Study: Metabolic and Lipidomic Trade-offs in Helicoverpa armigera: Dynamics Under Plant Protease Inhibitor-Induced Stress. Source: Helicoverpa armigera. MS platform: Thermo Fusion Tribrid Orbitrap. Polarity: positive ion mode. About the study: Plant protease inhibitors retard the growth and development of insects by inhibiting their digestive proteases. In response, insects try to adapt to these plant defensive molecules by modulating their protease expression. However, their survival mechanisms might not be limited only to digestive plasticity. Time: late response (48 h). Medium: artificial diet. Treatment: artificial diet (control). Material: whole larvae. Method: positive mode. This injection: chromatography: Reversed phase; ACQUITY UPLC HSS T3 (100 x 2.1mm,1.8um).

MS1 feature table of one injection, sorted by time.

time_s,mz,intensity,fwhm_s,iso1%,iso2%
267,466.326,1.4e5,16,23,-
267,344.313,1.4e5,18,27,-
267,366.295,1.2e5,16,24,-
267,495.341,9.3e4,11,30,-
267,437.338,8.7e4,14,32,-
267,455.349,7.3e4,13,37,-
267,414.391,6.7e4,18,19,-
269,508.373,4.6e4,16,-,-
270,498.412,1.1e5,14,35,-
270,358.383,1.1e5,18,-,-
272,394.350,1.6e5,18,24,-
272,861.543,1.3e5,20,48,22
272,377.324,9.4e4,18,26,-
272,623.345,8.3e4,25,32,-
272,309.201,7.6e4,38,-,-
272,492.881,5.3e4,103,-,-
274,393.237,3.0e5,27,24,-
276,767.408,6.4e4,14,46,-
278,751.434,2.3e5,14,45,11
278,746.479,1.9e5,16,48,12
278,504.438,9.2e4,11,32,-
278,372.308,6.1e4,16,-,-
278,312.360,4.5e4,18,-,-
278,511.314,4.2e4,13,-,-
279,279.230,9.9e5,16,18,-
279,481.362,6.9e5,13,37,7
279,333.237,5.4e5,38,18,-
279,423.359,3.4e5,13,35,-
279,427.300,2.3e5,11,25,-
279,441.369,1.5e5,11,30,-
279,356.313,1.2e5,20,-,-
279,261.219,9.7e4,18,21,-
279,349.211,8.7e4,27,18,-
279,476.406,8.1e4,9,29,-
279,445.250,7.0e4,13,-,-
279,405.349,6.1e4,13,34,-
279,503.417,5.8e4,13,48,-
279,395.312,5.1e4,18,-,-
279,350.324,4.6e4,32,-,-
279,417.295,4.3e4,11,-,-
281,293.245,5.7e5,14,22,-
281,497.335,1.3e5,13,37,-
281,328.282,1.2e5,38,23,-
281,425.295,1.1e5,13,-,-
281,629.435,8.1e4,14,-,-
281,575.255,4.5e4,14,46,-
283,328.355,1.4e5,16,22,-
283,322.269,1.2e5,13,20,-
283,992.551,7.1e4,22,-,-
285,300.287,9.0e5,14,21,-
285,677.398,1.1e5,13,41,-
285,655.416,9.2e4,13,31,-
287,370.401,4.1e5,16,28,-
287,355.366,1.6e5,18,32,-
287,821.512,1.2e5,9,38,24
287,335.340,8.9e4,23,-,-
287,732.542,7.9e4,147,-,-
287,315.265,4.4e4,20,-,-
287,377.347,4.2e4,11,-,-
288,353.206,1.0e6,13,17,7
288,332.277,7.0e5,13,21,-
288,301.235,5.9e5,14,18,-
288,241.178,3.6e5,14,18,-
288,651.476,2.2e5,11,45,-
288,359.288,1.8e5,13,23,-
288,346.293,1.3e5,14,27,-
288,644.490,9.5e4,178,-,-
288,594.360,5.6e4,9,-,-
290,524.344,6.0e4,14,-,-
290,337.220,5.4e4,11,-,-
290,315.237,4.7e4,16,-,-
292,1163.693,6.8e4,11,66,-
292,776.568,4.6e4,173,-,-
294,973.526,3.3e5,7,56,18
294,430.386,7.2e4,13,-,-
294,315.259,5.2e4,16,-,-
294,440.406,4.9e4,22,-,-
294,400.375,4.4e4,14,-,-
294,524.387,4.2e4,23,-,-
296,682.358,9.5e5,11,43,10
296,681.338,4.6e5,11,32,-
296,675.257,2.5e5,13,39,-
296,968.571,1.9e5,11,52,-
296,668.343,1.2e5,9,-,-
297,702.489,5.2e5,9,40,10
297,701.469,4.0e5,13,47,13
297,663.476,1.5e5,27,34,-
297,688.473,8.0e4,13,37,-
297,674.492,6.9e4,9,-,-
297,747.561,5.3e4,124,-,-
297,836.536,4.5e4,22,-,-
299,747.400,6.6e5,11,42,12
299,727.270,4.1e5,11,35,8
299,504.320,3.9e5,18,31,-
299,657.431,3.9e5,14,42,-
299,544.334,2.2e5,22,39,-
299,628.495,1.6e5,128,-,-
299,812.538,1.4e5,20,44,-
299,1083.724,9.2e4,11,48,-
299,605.437,9.2e4,15,29,-
299,657.509,8.4e4,16,-,-
299,672.501,8.1e4,13,-,-
299,626.458,7.7e4,18,38,-
299,670.485,7.3e4,20,57,-
299,435.316,6.7e4,13,-,-
299,545.307,6.1e4,14,-,-
299,537.329,6.1e4,15,-,-
299,575.255,5.9e4,11,-,-
299,718.497,5.1e4,18,-,-
299,427.386,5.1e4,13,-,-
299,356.907,4.9e4,103,-,-
299,795.257,4.7e4,15,-,-
299,662.464,4.6e4,38,-,-
299,815.388,4.2e4,7,-,-
299,675.416,4.2e4,18,-,-
301,422.344,4.7e5,13,23,-
301,288.920,2.9e5,105,-,-
301,495.287,2.2e5,11,-,-
301,656.469,2.1e5,20,38,-
301,413.334,1.9e5,11,22,-
301,631.414,1.5e5,13,38,-
301,669.427,1.1e5,16,40,-
301,424.894,8.1e4,105,-,-
301,390.310,7.2e4,16,-,-
301,445.250,7.1e4,13,-,-
301,278.891,6.2e4,82,-,-
301,317.204,5.5e4,25,-,-
301,812.501,4.4e4,16,-,-
301,373.230,4.2e4,15,-,-
303,387.308,1.0e6,13,28,-
303,443.274,4.2e5,15,29,7
303,405.318,2.8e5,13,19,-
303,647.446,2.5e5,16,40,-
303,256.261,2.1e5,13,19,-
303,642.490,1.9e5,16,41,-
303,654.490,1.6e5,25,42,-
303,381.381,7.6e4,16,-,-
303,450.352,7.4e4,15,-,-
303,483.271,7.0e4,13,-,-
303,373.266,4.8e4,7,-,-
303,492.264,4.6e4,11,-,-
303,450.376,4.6e4,15,-,-
303,560.867,4.3e4,25,-,-
305,572.365,8.4e5,15,32,6
305,631.450,3.9e5,31,42,-
305,584.469,2.1e5,102,34,-
305,380.313,2.0e5,11,21,-
305,656.505,1.7e5,16,-,-
305,424.277,1.4e5,11,-,-
305,651.417,1.4e5,16,48,-
305,653.432,1.3e5,16,51,-
305,661.461,1.2e5,27,-,-
305,542.318,1.0e5,20,-,-
305,667.411,9.5e4,18,45,-
305,622.463,8.9e4,62,-,-
305,640.352,7.4e4,13,-,-
305,573.448,5.6e4,18,-,-
305,804.546,5.3e4,20,-,-
305,658.521,5.0e4,16,-,-
305,665.396,4.5e4,16,-,-
307,638.458,1.3e5,29,46,-
307,516.295,9.5e4,15,-,-
307,659.445,8.4e4,38,40,-
307,627.419,7.7e4,20,-,-
307,649.462,6.4e4,18,38,-
308,348.285,4.5e5,15,20,-
308,395.433,1.3e5,15,19,-
308,643.414,1.1e5,27,46,-
308,287.219,1.1e5,136,-,-
308,661.424,1.0e5,33,47,-
308,394.326,1.0e5,18,-,-
308,378.331,8.9e4,16,-,-
308,659.509,8.3e4,99,-,-
308,370.365,7.3e4,13,-,-
308,484.302,6.5e4,13,-,-
308,810.523,5.7e4,27,-,-
308,423.272,4.5e4,108,-,-
310,540.443,2.3e5,49,30,-
310,746.557,1.2e5,128,-,-
310,368.313,4.6e4,13,-,-
312,614.336,5.2e5,11,33,8
312,504.303,3.0e5,16,29,-
312,562.323,2.3e5,13,36,-
312,526.284,1.6e5,15,31,-
312,682.324,1.4e5,13,32,-
312,750.310,8.4e4,13,-,-
312,594.272,7.5e4,13,-,-
312,421.343,4.9e4,11,-,-
312,506.357,4.7e4,45,-,-
314,617.341,9.2e5,11,37,6
314,356.350,3.4e5,15,27,-
314,669.354,1.5e5,13,39,-
314,524.349,1.2e5,11,29,-
314,524.391,1.2e5,15,-,-
314,623.422,1.0e5,11,28,-
314,479.346,8.3e4,15,35,-
314,604.307,4.8e4,15,-,-
316,454.386,2.5e5,18,33,-
316,496.417,2.4e5,33,27,-
316,386.360,1.1e5,16,28,-
